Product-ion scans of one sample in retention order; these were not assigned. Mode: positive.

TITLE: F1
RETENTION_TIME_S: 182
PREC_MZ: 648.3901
m/e | relative abundance
:-: | :-:
337.1048 | 100
133.0828 | 53
89.0560 | 32
177.1082 | 26
645.3463 | 15
221.1416 | 14
199.1272 | 13
338.1134 | 12
141.0877 | 11
438.2773 | 10
243.1537 | 9
267.1747 | 9
646.2487 | 9
349.2013 | 8
637.3676 | 8
155.1016 | 8
175.1058 | 8
645.8882 | 8
//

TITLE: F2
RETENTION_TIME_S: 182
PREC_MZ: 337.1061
m/e | relative abundance
:-: | :-:
337.1064 | 100
335.1873 | 13
335.1487 | 3
175.0493 | 2
259.1026 | 2
267.0616 | 2
226.9052 | 2
291.1652 | 1
290.1679 | 1
258.0661 | 1
289.2161 | 1
243.1297 | 1
141.0904 | 1
177.1218 | 1
183.0975 | 1
169.0492 | 1
201.1286 | 1
107.0774 | 1
//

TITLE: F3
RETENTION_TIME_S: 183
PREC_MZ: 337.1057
m/e | relative abundance
:-: | :-:
337.1046 | 100
335.1872 | 9
335.1560 | 3
309.1646 | 2
315.1414 | 2
230.1010 | 2
239.0775 | 2
245.0983 | 2
321.1696 | 2
179.0990 | 2
303.1553 | 2
127.1169 | 1
327.0404 | 1
108.0423 | 1
183.0151 | 1
155.0338 | 1
266.1342 | 1
131.0437 | 1
//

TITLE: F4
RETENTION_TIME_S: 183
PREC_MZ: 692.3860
m/e | relative abundance
:-: | :-:
692.3878 | 100
689.8991 | 14
690.3969 | 10
133.0834 | 7
363.1679 | 6
552.2998 | 6
681.3943 | 6
551.2928 | 6
447.2946 | 6
681.9158 | 6
83.0434 | 5
233.0808 | 5
525.1812 | 5
243.1589 | 5
467.2030 | 5
575.7215 | 5
166.0889 | 5
210.1213 | 5
//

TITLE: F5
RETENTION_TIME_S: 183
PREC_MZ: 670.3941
m/e | relative abundance
:-: | :-:
177.1117 | 100
133.0848 | 90
89.0566 | 77
199.1240 | 52
146.0909 | 49
283.1599 | 44
548.2703 | 43
87.0425 | 42
667.3289 | 42
668.4175 | 42
667.7310 | 39
237.1175 | 38
545.0627 | 36
659.1779 | 36
181.0504 | 36
432.1862 | 36
287.1755 | 35
166.0859 | 34
//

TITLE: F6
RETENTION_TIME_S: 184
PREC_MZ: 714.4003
m/e | relative abundance
:-: | :-:
714.4012 | 100
712.4189 | 20
711.9247 | 19
133.0832 | 10
711.3888 | 7
254.1399 | 7
193.1214 | 7
175.1149 | 7
391.2392 | 7
419.2404 | 6
591.7474 | 6
213.1102 | 6
425.9286 | 6
191.1020 | 6
623.0529 | 6
81.0298 | 6
337.1118 | 6
133.1104 | 6
//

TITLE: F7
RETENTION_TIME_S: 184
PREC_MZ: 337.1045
m/e | relative abundance
:-: | :-:
337.1053 | 100
335.1899 | 8
239.1051 | 2
247.1297 | 2
335.1578 | 2
183.0986 | 2
263.1270 | 2
184.9902 | 2
285.1169 | 1
319.2820 | 1
160.9937 | 1
275.1235 | 1
303.1559 | 1
295.0384 | 1
79.0526 | 1
174.0752 | 1
207.0996 | 1
133.0446 | 1
//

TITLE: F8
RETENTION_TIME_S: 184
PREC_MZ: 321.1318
m/e | relative abundance
:-: | :-:
321.1326 | 100
319.1194 | 13
277.1072 | 3
153.0930 | 2
152.0397 | 2
189.0719 | 2
210.0757 | 2
123.0742 | 2
319.0468 | 2
122.0613 | 2
240.0841 | 2
105.0292 | 2
303.1600 | 2
135.0859 | 2
201.0947 | 2
247.1713 | 2
295.0802 | 2
305.2661 | 2
//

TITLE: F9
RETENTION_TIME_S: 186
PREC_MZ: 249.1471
m/e | relative abundance
:-: | :-:
249.1466 | 100
151.0452 | 4
129.0176 | 4
186.0417 | 3
131.0927 | 3
173.0665 | 3
125.0964 | 3
207.0879 | 3
247.0685 | 3
174.0043 | 2
165.1266 | 2
201.0974 | 2
231.0723 | 2
145.1007 | 2
216.0758 | 2
220.0966 | 2
226.9135 | 2
245.1046 | 2
//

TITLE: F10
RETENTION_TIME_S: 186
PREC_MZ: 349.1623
m/e | relative abundance
:-: | :-:
349.1649 | 100
347.1828 | 7
347.1481 | 7
235.0969 | 6
166.0849 | 6
265.1356 | 5
159.1159 | 5
182.0687 | 5
222.1008 | 5
99.0771 | 5
193.0086 | 4
261.0858 | 4
235.2971 | 4
288.0997 | 4
338.6591 | 4
217.0866 | 4
245.1566 | 4
133.0602 | 4
//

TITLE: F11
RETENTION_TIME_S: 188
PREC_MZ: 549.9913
m/e | relative abundance
:-: | :-:
337.1062 | 100
338.1110 | 35
133.0842 | 17
233.0782 | 14
102.0639 | 10
89.0556 | 9
339.1078 | 8
547.2690 | 7
177.1141 | 7
363.1898 | 5
166.0938 | 5
234.0775 | 5
221.1390 | 5
547.2219 | 5
188.1057 | 5
237.0544 | 4
426.1886 | 4
548.2920 | 4
//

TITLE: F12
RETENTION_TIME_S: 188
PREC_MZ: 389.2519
m/e | relative abundance
:-: | :-:
389.2516 | 100
387.1654 | 8
239.0763 | 6
337.1162 | 6
271.1143 | 5
169.0825 | 5
387.1385 | 5
354.2922 | 4
301.1057 | 4
387.2378 | 4
93.0302 | 4
247.0892 | 4
135.1185 | 4
137.0547 | 4
165.0785 | 4
245.0410 | 4
291.1584 | 4
387.1026 | 4
//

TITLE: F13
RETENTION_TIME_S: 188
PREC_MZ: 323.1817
m/e | relative abundance
:-: | :-:
323.1847 | 100
321.1673 | 26
249.1479 | 17
265.0822 | 14
294.1625 | 12
299.0518 | 11
241.1046 | 10
205.1186 | 9
288.2580 | 8
302.3265 | 8
221.1212 | 8
101.0515 | 7
321.2013 | 7
111.0372 | 7
271.1714 | 7
148.9937 | 7
219.0552 | 7
219.0232 | 6
//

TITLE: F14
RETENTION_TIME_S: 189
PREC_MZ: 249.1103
m/e | relative abundance
:-: | :-:
249.1132 | 100
243.1034 | 9
246.9663 | 8
95.0795 | 7
232.1757 | 6
147.0822 | 5
121.0564 | 5
123.1144 | 5
191.1039 | 5
225.0347 | 5
238.1214 | 5
151.0725 | 5
205.0283 | 5
105.0290 | 5
156.0944 | 5
178.0521 | 5
123.0762 | 4
187.0929 | 4
//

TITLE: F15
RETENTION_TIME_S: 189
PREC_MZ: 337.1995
m/e | relative abundance
:-: | :-:
337.1986 | 100
335.1842 | 28
335.1405 | 8
125.0905 | 4
244.0737 | 4
105.0267 | 3
229.0854 | 3
259.1063 | 3
335.2604 | 3
95.0454 | 2
147.1176 | 2
192.0712 | 2
277.2192 | 2
239.1055 | 2
291.1498 | 2
99.0741 | 2
242.0652 | 2
274.0585 | 2
//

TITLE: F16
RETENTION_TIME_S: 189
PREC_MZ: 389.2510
m/e | relative abundance
:-: | :-:
389.2535 | 100
269.1364 | 6
89.0545 | 4
296.1055 | 4
233.0709 | 4
284.8490 | 4
238.1011 | 4
353.1582 | 4
198.0802 | 4
355.1264 | 4
127.0753 | 3
273.1195 | 3
387.2415 | 3
117.0647 | 3
365.0584 | 3
246.1308 | 3
229.1207 | 3
185.0917 | 3
//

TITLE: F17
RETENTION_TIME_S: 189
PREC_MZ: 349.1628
m/e | relative abundance
:-: | :-:
349.1635 | 100
347.1839 | 3
276.2018 | 2
238.0925 | 2
266.1174 | 2
347.1384 | 1
211.0611 | 1
137.0556 | 1
151.0928 | 1
210.1107 | 1
224.0613 | 1
288.0321 | 1
248.1483 | 1
262.0300 | 1
267.0981 | 1
307.1901 | 1
151.0316 | 1
160.1009 | 1
//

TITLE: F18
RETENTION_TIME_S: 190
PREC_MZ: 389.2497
m/e | relative abundance
:-: | :-:
389.2508 | 100
195.1002 | 7
212.0725 | 6
129.0652 | 6
365.1057 | 6
218.1052 | 6
294.1373 | 5
355.0780 | 5
123.0784 | 5
387.1894 | 5
387.2396 | 5
283.0072 | 5
353.1881 | 5
354.2600 | 5
172.0748 | 4
195.0746 | 4
195.1378 | 4
301.1548 | 4
//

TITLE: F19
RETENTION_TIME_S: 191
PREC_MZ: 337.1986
m/e | relative abundance
:-: | :-:
337.2002 | 100
335.1841 | 33
133.0971 | 5
285.1376 | 5
250.1387 | 4
123.0774 | 4
330.1023 | 3
264.1502 | 3
290.1722 | 3
113.0574 | 3
148.8557 | 3
240.1461 | 3
291.1726 | 3
277.1003 | 3
217.1139 | 3
127.1096 | 2
280.1526 | 2
305.1033 | 2
//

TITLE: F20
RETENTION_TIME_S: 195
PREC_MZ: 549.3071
m/e | relative abundance
:-: | :-:
337.1049 | 100
338.1100 | 25
547.2690 | 13
133.0844 | 9
233.0779 | 8
335.1833 | 7
547.3746 | 5
547.2179 | 5
291.1007 | 4
235.1317 | 4
547.5608 | 4
//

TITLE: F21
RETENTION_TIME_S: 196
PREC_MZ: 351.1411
m/e | relative abundance
:-: | :-:
351.1423 | 100
349.1984 | 44
291.1188 | 22
292.1230 | 10
149.0608 | 7
233.1714 | 7
333.2001 | 7
169.0531 | 6
152.1157 | 6
218.0822 | 6
339.1480 | 5
149.1034 | 5
245.0575 | 5
235.1329 | 5
250.1932 | 5
257.1887 | 5
278.1079 | 5
279.2454 | 5
//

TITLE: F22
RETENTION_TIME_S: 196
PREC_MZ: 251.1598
m/e | relative abundance
:-: | :-:
251.1623 | 100
207.0739 | 9
125.0958 | 8
145.1055 | 8
127.1110 | 8
207.0459 | 8
204.0733 | 7
135.0387 | 7
165.0836 | 7
95.0457 | 7
226.0697 | 7
238.0137 | 6
163.0938 | 6
205.0511 | 6
95.0811 | 6
233.1103 | 6
203.1417 | 5
229.0780 | 5
//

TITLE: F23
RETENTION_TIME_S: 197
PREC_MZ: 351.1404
m/e | relative abundance
:-: | :-:
349.2007 | 100
351.1388 | 41
349.1665 | 33
149.0544 | 20
291.1199 | 18
165.0896 | 17
137.9671 | 14
315.1877 | 14
181.1176 | 13
233.1139 | 13
119.0781 | 12
125.0560 | 11
213.1124 | 11
319.0999 | 11
165.1265 | 11
193.0568 | 11
253.0767 | 11
275.1349 | 11
//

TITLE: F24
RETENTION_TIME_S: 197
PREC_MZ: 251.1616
m/e | relative abundance
:-: | :-:
251.1605 | 100
233.1519 | 17
241.1133 | 7
157.1207 | 5
226.0403 | 5
211.0953 | 5
125.0925 | 4
197.0133 | 4
235.1547 | 4
101.9437 | 3
179.0815 | 3
209.1272 | 3
127.0043 | 3
229.9262 | 3
238.0653 | 3
//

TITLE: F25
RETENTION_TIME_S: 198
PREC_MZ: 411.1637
m/e | relative abundance
:-: | :-:
411.1657 | 100
351.1424 | 18
409.2602 | 17
377.2390 | 11
302.1599 | 9
127.0710 | 8
143.1028 | 8
380.0884 | 7
391.2110 | 7
165.0905 | 7
179.0741 | 7
179.1036 | 7
391.2441 | 7
265.1233 | 7
311.1082 | 7
209.1140 | 6
361.2288 | 6
409.2257 | 6
//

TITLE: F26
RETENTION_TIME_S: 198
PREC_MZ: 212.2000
m/e | relative abundance
:-: | :-:
149.0583 | 100
105.0319 | 37
135.1135 | 25
212.2001 | 25
133.0979 | 16
193.1580 | 15
99.0409 | 15
175.1505 | 14
95.0802 | 8
141.0863 | 7
153.1265 | 6
130.9976 | 5
152.1418 | 5
93.0663 | 5
105.0056 | 5
105.0658 | 5
176.1544 | 5
123.1192 | 5
//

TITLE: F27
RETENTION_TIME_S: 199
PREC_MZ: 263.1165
m/e | relative abundance
:-: | :-:
261.1085 | 100
263.1141 | 27
//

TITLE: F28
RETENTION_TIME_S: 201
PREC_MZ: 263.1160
m/e | relative abundance
:-: | :-:
261.1092 | 100
263.1163 | 34
//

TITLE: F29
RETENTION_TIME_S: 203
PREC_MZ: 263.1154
m/e | relative abundance
:-: | :-:
261.1093 | 100
263.1168 | 27
//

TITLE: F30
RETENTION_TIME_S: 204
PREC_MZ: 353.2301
m/e | relative abundance
:-: | :-:
353.2277 | 100
351.2168 | 14
295.0437 | 6
336.2195 | 5
146.0630 | 5
133.1002 | 4
199.0159 | 4
169.0795 | 4
181.0832 | 4
260.0929 | 4
280.2310 | 4
297.1807 | 3
163.0681 | 3
176.0748 | 3
276.1131 | 3
284.0605 | 3
189.1142 | 3
200.1458 | 3
//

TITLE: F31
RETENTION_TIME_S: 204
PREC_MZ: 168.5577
m/e | relative abundance
:-: | :-:
105.0302 | 100
157.0510 | 53
166.0555 | 36
114.0419 | 11
115.0021 | 10
166.9898 | 10
135.0564 | 9
141.0035 | 9
153.0188 | 9
160.9928 | 8
149.0078 | 8
126.0304 | 8
148.0470 | 8
148.9862 | 7
101.0206 | 7
106.0258 | 7
155.0400 | 7
//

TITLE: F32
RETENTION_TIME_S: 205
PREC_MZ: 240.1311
m/e | relative abundance
:-: | :-:
163.0738 | 100
105.0299 | 27
117.0879 | 11
164.0771 | 8
//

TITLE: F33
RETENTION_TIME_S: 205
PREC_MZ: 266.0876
m/e | relative abundance
:-: | :-:
253.0158 | 100
105.0280 | 30
254.0202 | 18
229.9905 | 16
212.9852 | 14
235.0039 | 11
163.0717 | 9
182.9712 | 9
240.0646 | 8
192.0738 | 8
106.0322 | 8
207.0278 | 7
247.1038 | 7
121.0963 | 7
205.0138 | 7
204.0688 | 7
230.0939 | 6
84.0410 | 6
//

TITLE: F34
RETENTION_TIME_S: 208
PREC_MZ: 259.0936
m/e | relative abundance
:-: | :-:
259.0939 | 100
179.0003 | 1
//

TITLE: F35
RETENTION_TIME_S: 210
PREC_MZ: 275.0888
m/e | relative abundance
:-: | :-:
275.0881 | 100
153.0447 | 8
233.1247 | 8
267.1633 | 8
206.0483 | 8
251.1271 | 8
163.0704 | 6
273.1083 | 6
107.0429 | 6
230.1666 | 6
141.0887 | 5
231.1009 | 5
241.0234 | 5
207.9682 | 5
123.0784 | 5
259.1667 | 5
147.1150 | 5
171.0400 | 5
//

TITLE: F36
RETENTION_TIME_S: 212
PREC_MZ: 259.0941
m/e | relative abundance
:-: | :-:
259.0944 | 100
259.0110 | 1
//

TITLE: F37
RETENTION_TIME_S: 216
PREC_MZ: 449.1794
m/e | relative abundance
:-: | :-:
449.1792 | 100
447.2714 | 21
259.1535 | 8
447.2106 | 8
241.1413 | 7
243.1425 | 6
429.2513 | 6
186.1247 | 5
245.1410 | 5
203.1142 | 4
249.1522 | 4
223.1286 | 4
227.1562 | 4
133.0552 | 3
249.1108 | 3
293.1890 | 3
395.2729 | 3
411.2206 | 3
//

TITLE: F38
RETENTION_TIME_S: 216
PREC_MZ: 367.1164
m/e | relative abundance
:-: | :-:
365.1349 | 100
367.1185 | 33
365.1861 | 25
365.2330 | 17
160.9818 | 6
313.0744 | 6
129.0885 | 6
347.2165 | 5
207.0654 | 5
85.0655 | 5
172.1061 | 5
190.0575 | 5
319.1200 | 5
234.1133 | 5
317.1067 | 5
99.0447 | 4
163.0586 | 4
315.0955 | 4
//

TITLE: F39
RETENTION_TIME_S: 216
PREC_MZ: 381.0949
m/e | relative abundance
:-: | :-:
381.0962 | 100
233.0812 | 18
379.2089 | 11
135.1138 | 7
234.0887 | 6
187.9721 | 6
123.0364 | 5
363.2650 | 5
250.1561 | 5
156.9919 | 4
193.9699 | 4
345.1733 | 4
151.0728 | 4
149.0987 | 4
281.1772 | 4
363.1887 | 4
361.2392 | 4
153.0882 | 4
//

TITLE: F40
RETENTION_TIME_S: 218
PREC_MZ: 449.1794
m/e | relative abundance
:-: | :-:
449.1790 | 100
149.0586 | 17
149.0203 | 8
229.0698 | 4
150.0635 | 3
277.1384 | 3
333.0963 | 3
447.2820 | 3
194.0810 | 3
89.0558 | 3
415.2677 | 2
447.1917 | 2
411.2388 | 2
275.1417 | 2
182.0373 | 2
224.0633 | 2
390.2466 | 2
413.7487 | 2
//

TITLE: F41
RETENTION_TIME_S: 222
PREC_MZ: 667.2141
m/e | relative abundance
:-: | :-:
353.0999 | 100
337.1052 | 43
338.1116 | 33
609.2550 | 30
354.1025 | 28
665.3719 | 20
227.1373 | 18
287.1635 | 18
549.2133 | 16
455.1852 | 12
335.9519 | 11
610.2600 | 10
321.0856 | 9
606.6624 | 9
308.1558 | 9
355.1720 | 9
431.2278 | 9
587.8392 | 9
//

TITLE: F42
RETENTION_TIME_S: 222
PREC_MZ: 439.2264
m/e | relative abundance
:-: | :-:
437.2304 | 100
437.2844 | 99
436.2767 | 65
423.1229 | 59
267.0647 | 54
334.2921 | 52
348.1436 | 51
437.1898 | 51
300.1328 | 49
283.1719 | 46
352.0916 | 45
202.1608 | 44
321.1790 | 44
85.0670 | 42
141.1273 | 42
169.0855 | 42
282.1933 | 41
239.1088 | 39
//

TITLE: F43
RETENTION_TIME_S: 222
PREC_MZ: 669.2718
m/e | relative abundance
:-: | :-:
669.2733 | 100
609.2548 | 36
610.2548 | 14
549.2242 | 8
227.1434 | 7
353.0970 | 5
429.1878 | 5
666.3854 | 5
667.3433 | 5
169.1000 | 5
337.1069 | 4
490.2107 | 3
667.4238 | 3
611.2584 | 3
369.1691 | 3
365.1390 | 2
193.1005 | 2
337.0626 | 2
//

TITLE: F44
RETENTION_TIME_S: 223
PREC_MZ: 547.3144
m/e | relative abundance
:-: | :-:
337.1034 | 100
213.1109 | 21
338.1073 | 18
359.2121 | 15
529.2881 | 14
387.2377 | 14
261.1064 | 14
387.1999 | 13
337.0670 | 13
545.3592 | 12
233.0811 | 11
401.2234 | 11
383.2099 | 10
335.1805 | 9
369.2314 | 8
227.1262 | 8
373.2209 | 8
245.1388 | 7
//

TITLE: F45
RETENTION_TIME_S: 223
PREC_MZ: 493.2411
m/e | relative abundance
:-: | :-:
493.2406 | 100
491.2974 | 61
490.2958 | 15
491.2413 | 13
149.0638 | 11
151.1119 | 11
417.2613 | 11
247.1422 | 11
256.0875 | 11
165.0518 | 11
158.0914 | 10
230.0849 | 10
426.2093 | 10
265.0627 | 10
161.0997 | 10
307.1961 | 9
164.1099 | 9
267.1571 | 9
//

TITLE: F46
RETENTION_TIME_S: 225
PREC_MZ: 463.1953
m/e | relative abundance
:-: | :-:
463.1926 | 100
461.2480 | 8
461.2889 | 5
460.2453 | 4
461.2193 | 3
363.1784 | 3
253.1666 | 3
279.0722 | 3
399.1805 | 2
445.1949 | 2
460.7596 | 2
349.1568 | 2
352.2945 | 2
271.1869 | 2
291.1637 | 2
271.1150 | 2
307.0928 | 2
193.1197 | 2
//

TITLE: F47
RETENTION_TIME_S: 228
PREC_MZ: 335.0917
m/e | relative abundance
:-: | :-:
333.1663 | 100
333.2115 | 84
279.2326 | 60
335.0953 | 47
333.2659 | 46
235.0937 | 45
333.1235 | 38
285.0539 | 37
211.0285 | 35
295.9001 | 34
291.1438 | 33
317.1597 | 32
203.0865 | 31
180.1407 | 30
135.1170 | 29
157.9986 | 29
125.1199 | 28
149.0559 | 27
//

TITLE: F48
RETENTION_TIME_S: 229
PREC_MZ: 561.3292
m/e | relative abundance
:-: | :-:
543.3193 | 100
559.3256 | 71
525.3105 | 58
401.2163 | 57
373.2207 | 55
355.2124 | 53
213.1112 | 46
544.3179 | 45
227.1249 | 36
559.2896 | 35
231.1271 | 34
387.2416 | 29
245.1381 | 23
388.2490 | 23
447.2437 | 21
447.2696 | 21
545.3204 | 18
558.3188 | 16
//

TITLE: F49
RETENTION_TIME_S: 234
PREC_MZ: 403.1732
m/e | relative abundance
:-: | :-:
403.1707 | 100
401.2502 | 24
249.1458 | 14
295.1039 | 12
295.0468 | 10
342.0106 | 9
177.0997 | 9
215.0251 | 9
233.0807 | 9
345.1598 | 9
184.1280 | 8
191.9709 | 8
163.1066 | 8
401.1983 | 8
197.1363 | 8
246.1375 | 7
343.1926 | 7
388.2669 | 7
//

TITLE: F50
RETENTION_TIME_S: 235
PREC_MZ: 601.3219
m/e | relative abundance
:-: | :-:
598.3286 | 100
227.1257 | 39
365.1347 | 39
599.3322 | 39
413.2219 | 21
583.3139 | 21
117.0907 | 14
397.2174 | 11
597.3351 | 11
415.2491 | 9
584.3188 | 9
261.1038 | 9
189.1151 | 9
416.2407 | 8
389.2451 | 8
583.2295 | 8
451.2440 | 8
228.1367 | 7
//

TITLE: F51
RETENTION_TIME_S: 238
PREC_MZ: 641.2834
m/e | relative abundance
:-: | :-:
641.2869 | 100
453.1785 | 29
471.1952 | 12
639.3375 | 11
227.1237 | 10
454.1834 | 7
625.3508 | 6
263.0820 | 6
524.2670 | 6
282.1292 | 5
607.3182 | 5
293.2109 | 5
301.1012 | 5
397.1481 | 5
205.2074 | 4
282.1884 | 4
435.1682 | 4
182.1431 | 4
//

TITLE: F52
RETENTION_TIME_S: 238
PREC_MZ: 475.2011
m/e | relative abundance
:-: | :-:
163.0720 | 100
149.0581 | 63
193.0850 | 61
415.1929 | 57
416.1922 | 47
117.0891 | 42
161.0369 | 34
473.2579 | 34
261.1085 | 33
457.3008 | 33
321.1417 | 32
164.0799 | 32
89.0551 | 30
173.1334 | 30
369.1952 | 27
295.1142 | 25
149.0218 | 24
370.1465 | 22
//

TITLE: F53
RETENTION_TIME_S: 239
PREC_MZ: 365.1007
m/e | relative abundance
:-: | :-:
365.0999 | 100
363.1810 | 3
311.1269 | 2
219.1116 | 2
341.3620 | 2
211.0921 | 2
283.1176 | 2
328.9721 | 2
363.2366 | 2
180.9865 | 2
261.0509 | 2
171.0152 | 2
123.0354 | 2
159.0129 | 2
327.1959 | 2
329.1655 | 2
295.0721 | 1
303.1378 | 1
//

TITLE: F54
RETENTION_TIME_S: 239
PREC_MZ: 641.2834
m/e | relative abundance
:-: | :-:
641.2830 | 100
453.1763 | 40
245.0672 | 23
511.2823 | 15
639.2852 | 15
638.3881 | 15
303.1140 | 14
189.0917 | 14
484.2373 | 12
209.1136 | 12
466.1982 | 12
171.1028 | 10
454.1795 | 10
631.2363 | 10
182.0805 | 10
212.0669 | 9
331.1657 | 9
498.1947 | 9
//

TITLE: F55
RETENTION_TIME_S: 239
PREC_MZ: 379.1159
m/e | relative abundance
:-: | :-:
379.1154 | 100
377.2270 | 11
137.0538 | 8
319.1704 | 6
377.1970 | 5
105.0292 | 5
149.0128 | 5
257.1328 | 5
172.0791 | 4
265.1235 | 4
367.7382 | 4
271.1485 | 4
271.1674 | 4
345.1790 | 4
345.2389 | 4
325.2091 | 4
119.0801 | 4
155.0831 | 4
//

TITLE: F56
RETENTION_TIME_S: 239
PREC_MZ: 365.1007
m/e | relative abundance
:-: | :-:
365.1014 | 100
180.9895 | 17
255.0592 | 8
199.0032 | 5
237.0518 | 4
363.2216 | 3
250.1115 | 2
356.6905 | 2
183.1126 | 2
83.0782 | 2
243.1054 | 2
289.1334 | 2
305.2459 | 2
337.1680 | 2
363.1727 | 2
171.1075 | 2
211.0917 | 2
340.3874 | 2
//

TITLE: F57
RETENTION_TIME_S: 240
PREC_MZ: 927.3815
m/e | relative abundance
:-: | :-:
927.3834 | 100
867.3675 | 11
807.3338 | 8
868.3530 | 7
747.3182 | 4
687.3000 | 3
567.2531 | 2
808.3516 | 1
869.3610 | 1
485.2492 | 1
925.3129 | 1
611.3391 | 1
531.2911 | 1
809.3403 | 1
192.0861 | 1
305.1924 | 1
416.1602 | 1
870.3671 | 1
//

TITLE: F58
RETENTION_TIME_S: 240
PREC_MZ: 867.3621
m/e | relative abundance
:-: | :-:
867.3644 | 100
807.3381 | 17
747.3169 | 7
808.3411 | 7
809.3484 | 5
865.4817 | 4
865.3499 | 4
627.2695 | 4
865.4131 | 4
305.1878 | 3
367.1979 | 3
679.7508 | 3
864.5517 | 3
279.1907 | 3
366.2195 | 3
423.2079 | 3
306.1953 | 3
516.2601 | 3
//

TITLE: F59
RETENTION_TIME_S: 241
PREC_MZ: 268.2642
m/e | relative abundance
:-: | :-:
268.2628 | 100
160.9927 | 2
133.0623 | 2
149.0649 | 2
169.0522 | 2
223.0606 | 2
205.1898 | 2
175.1425 | 2
153.0910 | 1
251.2012 | 1
204.1247 | 1
167.0963 | 1
244.9926 | 1
199.0838 | 1
211.0169 | 1
249.1819 | 1
179.1017 | 1
251.0893 | 1
//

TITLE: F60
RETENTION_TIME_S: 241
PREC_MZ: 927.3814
m/e | relative abundance
:-: | :-:
927.3818 | 100
867.3621 | 17
868.3587 | 6
807.3435 | 4
808.3511 | 3
747.3234 | 2
627.2739 | 2
305.1907 | 2
268.2635 | 1
748.3132 | 1
869.3615 | 1
426.2398 | 1
425.2380 | 1
687.2943 | 1
447.2137 | 1
437.1925 | 1
567.2540 | 1
925.3435 | 1
//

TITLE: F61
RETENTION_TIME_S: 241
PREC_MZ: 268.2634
m/e | relative abundance
:-: | :-:
268.2629 | 100
228.1210 | 4
251.2053 | 3
135.0777 | 3
179.0212 | 3
222.1453 | 2
261.0985 | 2
153.0215 | 2
224.1807 | 2
189.0357 | 2
234.0916 | 2
97.0949 | 2
169.1546 | 2
185.0540 | 2
233.1844 | 2
189.1093 | 2
207.0477 | 2
247.0860 | 2
//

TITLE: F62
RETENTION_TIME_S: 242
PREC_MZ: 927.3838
m/e | relative abundance
:-: | :-:
927.3814 | 100
867.3624 | 16
807.3441 | 5
868.3665 | 4
808.3389 | 3
627.2786 | 3
747.3024 | 3
869.3696 | 2
748.3239 | 2
687.2891 | 2
568.2689 | 1
884.1763 | 1
925.4719 | 1
366.2165 | 1
532.7792 | 1
305.1882 | 1
306.1980 | 1
545.3262 | 1
//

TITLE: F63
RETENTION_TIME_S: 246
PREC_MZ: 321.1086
m/e | relative abundance
:-: | :-:
321.1107 | 100
296.1198 | 5
89.0204 | 4
233.0279 | 4
277.1489 | 4
98.9792 | 3
319.1468 | 3
145.0594 | 3
140.1387 | 3
149.0676 | 3
273.1343 | 3
281.1917 | 3
319.1801 | 3
194.1454 | 3
131.0811 | 2
236.0985 | 2
288.1594 | 2
180.1358 | 2
//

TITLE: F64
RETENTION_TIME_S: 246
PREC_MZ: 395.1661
m/e | relative abundance
:-: | :-:
395.1673 | 100
393.2233 | 23
393.2700 | 19
163.0753 | 12
261.1027 | 11
277.9567 | 9
247.0912 | 8
393.1224 | 8
322.1410 | 8
141.0508 | 7
293.1315 | 7
351.1295 | 7
215.0945 | 7
280.2608 | 7
213.1240 | 7
237.0696 | 7
304.1338 | 7
371.2356 | 7
//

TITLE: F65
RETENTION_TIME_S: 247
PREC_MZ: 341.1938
m/e | relative abundance
:-: | :-:
341.1923 | 100
163.0717 | 28
339.2546 | 23
339.1063 | 21
95.0799 | 12
133.0618 | 9
105.0306 | 9
240.2326 | 9
249.1643 | 8
206.1117 | 8
325.2184 | 8
258.9853 | 7
140.0693 | 7
147.0035 | 7
161.0649 | 7
339.2158 | 7
199.0335 | 6
211.9720 | 6
//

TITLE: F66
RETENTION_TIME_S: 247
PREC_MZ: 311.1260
m/e | relative abundance
:-: | :-:
311.1260 | 100
142.9345 | 33
249.2251 | 21
155.1053 | 12
93.0632 | 10
295.2282 | 9
81.0608 | 8
123.0812 | 8
179.1449 | 8
95.0811 | 7
291.1974 | 6
294.2041 | 6
309.1984 | 6
193.1728 | 6
166.0545 | 6
149.0971 | 5
163.1432 | 5
277.2213 | 5
//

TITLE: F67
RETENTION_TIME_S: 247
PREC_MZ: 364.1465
m/e | relative abundance
:-: | :-:
342.1438 | 100
341.1319 | 81
97.0596 | 74
211.9292 | 72
289.1765 | 68
193.1299 | 62
172.9407 | 60
228.0713 | 60
252.2008 | 60
229.9469 | 57
309.2114 | 57
149.0231 | 55
280.3177 | 55
135.0771 | 53
187.1450 | 53
195.1363 | 51
323.1187 | 51
323.1452 | 51
//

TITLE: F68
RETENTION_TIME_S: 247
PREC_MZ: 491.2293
m/e | relative abundance
:-: | :-:
491.2239 | 100
489.3157 | 14
488.3062 | 10
279.1526 | 9
121.0954 | 8
149.0581 | 7
148.0941 | 7
237.1265 | 7
367.2625 | 6
148.1140 | 6
307.1822 | 6
147.1156 | 6
209.1474 | 6
417.2641 | 6
341.1266 | 5
455.2828 | 5
489.2740 | 5
476.3159 | 5
//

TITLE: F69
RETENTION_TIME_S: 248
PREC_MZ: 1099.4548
m/e | relative abundance
:-: | :-:
1099.4554 | 100
1039.4294 | 9
1040.4172 | 5
859.3783 | 3
979.4191 | 3
919.3984 | 2
365.1773 | 2
537.2881 | 2
622.0139 | 2
1095.4885 | 2
477.2632 | 2
201.1294 | 2
567.2828 | 2
861.4438 | 2
963.2216 | 2
980.4183 | 2
175.1056 | 2
315.1586 | 2
//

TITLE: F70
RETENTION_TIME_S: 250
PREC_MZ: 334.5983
m/e | relative abundance
:-: | :-:
149.0578 | 100
150.0615 | 36
105.0298 | 17
197.0120 | 8
178.9994 | 6
267.0551 | 5
215.0236 | 5
285.0654 | 5
160.9891 | 5
//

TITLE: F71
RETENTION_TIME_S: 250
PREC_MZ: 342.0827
m/e | relative abundance
:-: | :-:
149.0574 | 100
105.0299 | 77
283.0259 | 70
265.0139 | 23
238.9996 | 17
342.0829 | 14
150.0617 | 13
284.0290 | 12
285.0264 | 9
281.0297 | 8
212.9837 | 7
267.0157 | 7
340.1179 | 6
106.0337 | 6
163.0715 | 6
182.9747 | 4
//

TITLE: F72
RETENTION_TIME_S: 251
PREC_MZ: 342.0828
m/e | relative abundance
:-: | :-:
149.0575 | 100
283.0263 | 81
105.0294 | 79
265.0179 | 18
238.9999 | 17
285.0261 | 17
150.0631 | 15
284.0307 | 12
342.0827 | 12
163.0739 | 8
267.0157 | 7
212.9825 | 7
340.1161 | 7
106.0326 | 6
182.9740 | 5
220.9919 | 5
281.0349 | 5
287.0237 | 4
//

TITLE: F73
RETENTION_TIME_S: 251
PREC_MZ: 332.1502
m/e | relative abundance
:-: | :-:
149.0580 | 100
150.0615 | 10
105.0295 | 7
//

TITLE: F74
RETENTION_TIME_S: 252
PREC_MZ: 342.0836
m/e | relative abundance
:-: | :-:
105.0291 | 100
149.0580 | 90
283.0284 | 63
238.9979 | 25
163.0746 | 23
265.0156 | 20
285.0284 | 14
267.0161 | 13
340.1143 | 12
284.0229 | 11
182.9731 | 11
106.0335 | 10
281.0298 | 9
220.9881 | 8
200.9814 | 8
212.9813 | 8
323.2249 | 5
286.0276 | 4
//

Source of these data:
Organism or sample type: Homo sapiens
Mass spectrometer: maXis
Sample: material: skin; clinical group: healthy
Data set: DrugMetabolism
MassIVE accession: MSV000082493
